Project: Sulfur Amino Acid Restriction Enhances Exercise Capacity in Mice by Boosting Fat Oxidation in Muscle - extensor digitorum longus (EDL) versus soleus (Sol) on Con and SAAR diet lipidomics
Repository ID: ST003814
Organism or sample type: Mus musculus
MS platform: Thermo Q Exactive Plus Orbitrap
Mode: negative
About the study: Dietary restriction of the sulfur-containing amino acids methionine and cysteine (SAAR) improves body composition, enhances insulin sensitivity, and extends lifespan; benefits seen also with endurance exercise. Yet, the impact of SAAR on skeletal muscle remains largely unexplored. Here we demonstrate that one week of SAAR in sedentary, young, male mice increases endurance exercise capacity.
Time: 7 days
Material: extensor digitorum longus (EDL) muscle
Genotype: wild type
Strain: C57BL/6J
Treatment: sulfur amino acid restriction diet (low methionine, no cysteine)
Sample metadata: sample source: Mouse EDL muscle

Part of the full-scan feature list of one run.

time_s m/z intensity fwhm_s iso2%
334 341.109 6.2e5 120 -
334 201.026 2.1e5 39 -
334 221.025 2.0e5 27 -
334 215.010 1.3e5 30 -
336 219.846 1.2e6 53 -
336 292.025 1.1e6 24 -
336 259.816 8.5e5 57 -
336 221.843 7.2e5 53 -
336 283.420 1.5e5 12 -
337 255.822 2.5e6 59 -
337 263.994 2.0e5 20 -
339 257.819 2.4e6 59 -
339 263.852 4.6e5 42 -
339 297.869 1.9e5 42 -
339 221.852 1.8e5 32 -
339 299.866 1.7e5 42 -
363 435.203 1.2e6 41 -
363 477.234 2.1e5 20 -
369 313.145 1.8e5 12 -
374 655.319 3.2e5 17 9
374 729.356 1.7e5 15 -
375 581.282 5.6e5 17 8
375 834.530 1.2e5 88 -
377 617.259 1.4e5 13 30
378 329.176 4.0e5 10 -
378 567.267 2.1e5 16 -
378 477.214 1.3e5 30 -
380 507.245 3.0e5 13 -
380 299.187 1.9e5 67 -
380 543.222 1.6e5 15 34
380 570.241 1.5e5 13 -
381 213.150 9.8e5 34 -
383 565.287 1.9e5 23 -
383 449.204 1.2e5 16 -
384 242.176 5.6e5 38 -
384 639.324 1.5e5 18 -
387 493.230 1.0e6 11 5
387 345.171 2.1e5 11 -
387 469.185 1.9e5 9 31
392 209.155 1.9e5 42 -
396 453.169 1.7e5 39 30
396 281.176 1.5e5 52 -
399 229.145 2.3e5 57 -
405 453.205 1.2e5 24 28
407 477.250 1.9e6 25 5
408 283.192 4.4e5 61 -
409 223.028 1.1e7 10 -
409 239.060 3.3e6 10 10
409 224.028 1.5e6 10 8
409 225.025 1.1e6 10 4
409 240.059 4.2e5 10 -
409 225.150 1.7e5 65 -
409 301.202 1.4e5 42 -
412 243.160 4.9e5 27 -
412 271.134 1.4e5 9 -
414 719.345 2.7e5 12 10
415 223.134 2.5e5 20 -
415 229.181 1.2e5 25 -
417 277.145 1.6e5 32 -
420 525.249 2.3e6 15 6
420 501.205 1.7e5 15 27
421 416.022 3.0e6 22 4
421 227.165 4.4e5 43 -
421 283.138 1.9e5 16 -
423 239.129 6.4e5 16 -
423 257.176 3.6e5 18 -
423 219.103 3.4e5 10 -
423 341.234 2.0e5 19 -
424 279.160 3.8e5 22 -
424 343.260 1.4e5 16 -
427 207.139 1.1e6 28 -
427 307.159 2.3e5 14 80
427 327.218 1.6e5 67 -
427 243.197 1.5e5 25 -
427 295.155 1.2e5 62 -
428 293.176 5.4e6 20 2
428 401.302 8.7e5 13 -
428 335.223 7.6e5 12 -
428 220.147 2.7e5 20 -
428 454.018 2.4e5 20 83
428 263.165 2.1e5 13 -
428 329.234 1.4e5 59 -
428 496.064 1.2e5 12 96
428 235.170 1.2e5 22 -
430 265.148 2.2e7 12 4
430 236.106 1.4e6 20 -
430 221.155 8.3e5 23 -
430 347.151 4.0e5 13 -
430 350.126 3.1e5 14 -
430 375.179 1.9e5 23 -
430 323.107 1.6e5 14 -
431 313.239 4.4e5 55 -
431 207.103 2.6e5 29 -
431 235.134 2.4e5 23 -
433 297.153 1.2e7 14 5
433 255.197 1.3e6 13 -
433 379.156 3.9e5 16 -
433 311.223 3.1e5 52 -
433 355.112 1.5e5 13 -
433 382.131 1.3e5 14 -
434 241.181 3.6e5 57 -
434 271.192 2.9e5 17 -
434 253.181 1.5e5 23 -
436 333.207 1.4e5 39 -
439 431.338 1.4e5 10 -
439 257.212 1.3e5 19 -
440 309.174 4.8e6 13 -
440 321.174 1.5e5 14 93
441 275.169 4.6e5 12 6
441 701.334 2.7e5 10 14
441 263.129 2.2e5 19 -
441 495.216 1.3e5 13 30
443 353.200 2.8e6 12 4
443 279.164 2.5e6 13 4
443 325.238 2.1e5 12 -
443 337.239 1.8e5 19 -
443 529.305 1.4e5 12 -
444 311.169 1.3e7 14 4
444 397.226 1.4e6 12 3
444 249.150 9.7e5 14 -
444 441.253 6.4e5 12 -
444 485.279 3.0e5 10 -
444 489.250 2.4e5 13 -
444 396.146 1.3e5 14 -
444 369.127 1.2e5 17 41
446 421.227 7.1e6 12 3
446 299.026 5.8e5 9 -
446 393.172 4.4e5 14 -
446 359.048 4.3e5 9 16
446 299.044 3.4e5 9 -
446 503.230 2.0e5 12 -
446 300.026 1.2e5 9 -
447 313.079 3.4e6 9 -
447 297.047 2.4e6 9 -
447 285.207 7.6e5 71 -
447 314.078 7.3e5 9 -
447 315.075 4.9e5 10 -
447 298.046 4.5e5 9 -
449 459.231 2.2e5 14 11
449 319.228 1.4e5 12 -
450 761.391 2.9e5 10 14
450 299.223 1.2e5 36 -
453 323.190 4.2e5 13 -
453 383.280 1.6e5 17 -
453 210.077 1.2e5 19 -
453 519.296 1.2e5 12 -
454 433.141 3.2e5 23 -
454 475.262 1.5e5 12 -
456 367.216 1.5e5 12 -
457 293.179 1.7e6 12 5
457 271.228 5.9e5 41 -
457 253.218 3.2e5 12 -
459 325.185 1.1e7 15 4
459 383.143 1.3e5 15 -
460 429.334 5.5e5 10 -
460 407.188 4.3e5 15 -
460 315.254 3.9e5 17 -
460 287.223 1.5e5 35 -
460 410.162 1.4e5 15 -
465 388.156 4.3e5 13 -
466 233.155 3.8e6 10 1
468 247.171 3.4e5 10 -
468 567.297 2.9e5 12 6
468 587.266 2.0e5 13 -
469 313.181 2.1e6 9 2
469 297.244 1.0e6 12 2
469 277.181 7.2e5 12 -
469 337.206 4.9e5 12 -
469 275.165 2.1e5 15 -
469 315.197 1.6e5 22 -
470 279.233 4.4e5 9 -
470 430.354 2.4e5 16 -
472 345.207 3.8e5 9 -
472 482.349 1.4e5 9 -
473 339.200 8.0e6 15 4
473 381.232 3.7e5 12 -
473 421.204 3.2e5 16 -
473 423.074 2.4e5 9 50
475 425.258 2.7e5 12 -
475 469.284 1.6e5 12 -
476 553.281 3.2e5 12 9
476 327.254 2.0e5 12 -
478 634.444 1.3e5 12 -
479 269.212 1.7e6 57 2
479 311.260 1.7e5 10 -
479 267.197 1.5e5 55 -
479 367.286 1.2e5 15 -
481 476.339 2.8e5 10 -
481 417.211 1.7e5 21 -
481 479.313 1.3e5 10 11
482 458.349 2.2e5 10 -
482 626.347 1.4e5 12 -
484 343.170 2.1e5 12 -
484 615.297 1.4e5 10 -
485 317.213 2.3e5 12 -
488 521.363 8.7e5 9 4
488 578.347 2.7e5 18 9
488 743.381 1.4e5 10 -
490 524.279 1.6e5 10 -
490 353.216 1.2e5 19 13
491 433.067 6.7e5 10 18
491 373.046 4.2e5 9 16
491 321.211 3.8e5 12 6
494 281.249 8.7e5 12 -
494 484.365 2.7e5 9 -
497 257.155 4.2e5 9 -
497 331.192 1.3e5 9 -
500 250.145 1.3e6 12 -
501 636.350 1.6e5 10 -
503 554.347 2.7e6 9 6
503 457.365 2.1e5 10 -
503 480.310 1.4e5 9 -
504 223.029 5.2e6 10 -
504 239.060 1.6e6 10 -
504 224.028 7.1e5 10 7
504 299.259 6.5e5 27 -
504 225.025 5.0e5 10 -
504 473.283 4.4e5 12 5
504 497.093 4.3e5 10 55
504 295.228 3.8e5 18 -
504 240.059 2.1e5 10 -
504 241.057 1.7e5 10 -
506 283.228 1.4e5 74 -
509 249.150 4.0e5 12 -
510 452.279 1.3e5 10 -
512 339.291 4.5e5 11 -
515 580.363 2.2e5 11 8
526 271.171 1.8e5 9 -
527 319.228 1.8e5 11 -
529 269.213 1.5e6 12 2
533 349.242 1.9e5 12 -
541 507.085 2.1e5 11 24
542 223.029 2.9e6 9 10
542 239.060 9.9e5 9 10
542 224.028 4.0e5 9 6
542 313.079 3.8e5 9 -
542 297.047 2.1e5 9 -
542 598.131 1.9e5 9 41
542 240.059 1.3e5 9 -
544 271.228 6.9e5 10 -
544 571.112 4.4e5 9 68
544 485.312 2.0e5 17 -
551 582.379 1.3e6 9 7
551 225.186 1.7e5 12 -
557 213.186 3.0e5 44 -
559 297.186 2.5e5 11 -
559 755.653 1.4e5 11 12
560 219.176 1.7e5 14 -
562 775.622 8.6e5 12 15
562 778.596 3.9e5 12 13
562 751.578 3.7e5 12 37
562 381.338 2.1e5 10 -
562 480.310 1.5e5 10 -
563 461.313 2.6e5 15 -
574 299.202 1.0e7 10 2
574 381.205 5.8e5 10 4
574 311.202 4.7e5 10 -
577 487.328 1.3e6 16 5
577 490.302 2.5e5 15 -
578 463.284 2.9e5 16 32
580 239.202 1.6e5 13 -
582 313.218 5.8e6 20 3
582 395.220 3.1e5 20 -
585 314.078 1.2e5 9 -
587 313.079 6.7e5 9 -
587 672.150 4.2e5 9 39
587 645.131 4.1e5 9 75
587 223.029 4.0e5 12 -
587 297.047 3.1e5 9 -
587 239.060 1.5e5 10 -
588 227.202 2.8e6 10 -
591 760.586 2.2e5 13 -
593 757.611 2.8e5 16 -
593 733.566 1.6e5 16 -
593 581.104 1.4e5 10 35
600 739.657 1.6e7 8 13
600 742.631 1.5e7 8 12
600 839.618 3.1e6 11 -
600 793.628 4.1e5 11 12
600 786.638 2.3e5 8 -
600 811.587 2.2e5 15 -
600 821.660 2.0e5 6 -
600 819.649 1.9e5 7 -
600 837.624 1.6e5 7 -
600 679.633 1.6e5 7 -
601 715.613 1.0e7 10 35
601 725.642 7.6e5 8 14
603 683.594 4.2e5 13 16
603 686.569 3.5e5 11 9
603 299.259 2.8e5 13 -
603 277.217 1.9e5 18 -
604 841.627 1.3e6 15 12
604 659.550 2.8e5 11 36
604 383.220 2.0e5 15 -
604 817.583 1.7e5 11 -
604 776.621 1.4e5 20 -
604 387.026 1.2e5 278 -
605 759.626 4.8e7 15 14
605 762.600 4.5e7 14 13
605 735.581 3.1e7 13 38
605 301.217 4.0e6 15 3
605 745.610 1.7e6 13 15
605 813.597 1.2e6 13 16
605 699.600 6.4e5 14 14
605 965.758 5.2e5 11 -
605 789.636 3.7e5 11 9
605 758.954 2.7e5 17 -
605 923.630 2.0e5 13 13
605 997.763 1.9e5 14 29
605 778.592 1.7e5 21 -
605 787.619 1.3e5 10 -
607 859.587 7.8e6 17 23
607 831.555 5.7e5 15 24
607 857.593 4.5e5 14 -
607 817.539 1.2e5 15 -
608 805.610 1.2e5 18 -
611 253.217 3.0e6 13 -
611 779.588 5.4e5 18 37
611 806.607 4.1e5 18 19
619 241.217 1.3e6 11 -
619 423.384 1.9e5 11 -
619 713.583 1.2e5 9 -
622 757.611 3.5e5 13 -
622 760.588 3.3e5 9 -
622 733.566 1.8e5 11 -
627 327.233 2.7e5 10 -
629 279.233 2.5e6 10 2
632 746.169 6.1e5 9 48
632 223.028 4.1e5 10 -
632 719.150 3.2e5 10 78
632 313.079 2.8e5 10 -
632 239.060 1.6e5 10 -
632 297.047 1.2e5 10 -
635 381.229 2.4e5 10 -
635 441.250 1.9e5 10 -
635 770.663 1.9e5 11 13
635 767.688 1.7e5 11 15
640 787.657 1.0e6 11 17
640 790.632 9.4e5 11 13
640 766.613 1.2e5 14 -
641 887.619 2.3e5 11 24
642 267.233 3.4e5 23 -
645 303.233 2.5e6 14 2
647 385.236 1.5e5 14 -
650 417.322 2.7e5 11 -
654 255.233 8.9e7 10 1
654 337.236 3.0e6 10 2
654 955.844 1.0e6 8 22
654 511.473 5.8e5 7 -
654 419.239 5.1e5 10 -
654 533.455 3.4e5 7 -
654 935.875 2.0e5 8 24
654 501.242 1.9e5 11 11
654 418.071 1.6e5 7 -
654 615.458 1.5e5 7 -
655 313.192 1.8e5 10 31
655 416.074 1.7e5 8 -
657 255.105 7.1e5 11 -
657 255.359 2.6e5 10 -
662 297.280 1.2e5 20 -
664 551.338 1.7e5 14 -
664 554.313 1.5e5 13 -
671 281.249 1.0e7 11 2
671 363.252 3.0e5 10 -
680 223.028 9.0e5 10 10
680 820.187 5.0e5 10 56
680 239.060 4.1e5 10 -
680 793.168 2.6e5 10 94
682 465.431 1.6e5 13 -
690 269.249 2.3e6 10 2
694 403.264 1.4e5 13 -
695 369.301 1.5e5 14 -
701 307.264 1.4e5 16 -
714 455.248 3.3e5 10 9
724 283.264 1.4e8 10 2
724 365.267 3.9e6 10 4
724 567.536 1.7e6 7 7
724 223.028 1.1e6 10 -
724 983.875 1.1e6 10 30
724 447.270 6.8e5 11 2
724 589.518 6.2e5 7 12
724 239.060 6.1e5 7 -
724 444.106 4.5e5 10 103
724 894.205 4.1e5 10 79
724 671.521 3.1e5 8 -
724 341.223 3.1e5 10 26
724 313.078 2.7e5 7 -
724 529.273 2.5e5 13 -
724 869.185 2.1e5 8 37
724 423.225 1.9e5 11 28
724 224.027 1.8e5 7 -
724 867.187 1.8e5 11 -
724 512.245 1.4e5 7 -
724 461.144 1.4e5 11 -
724 753.523 1.3e5 7 -
724 225.025 1.2e5 7 -
724 458.145 1.2e5 8 -
725 963.907 2.0e5 10 33
725 368.241 1.9e5 10 -
725 463.346 1.4e5 10 -
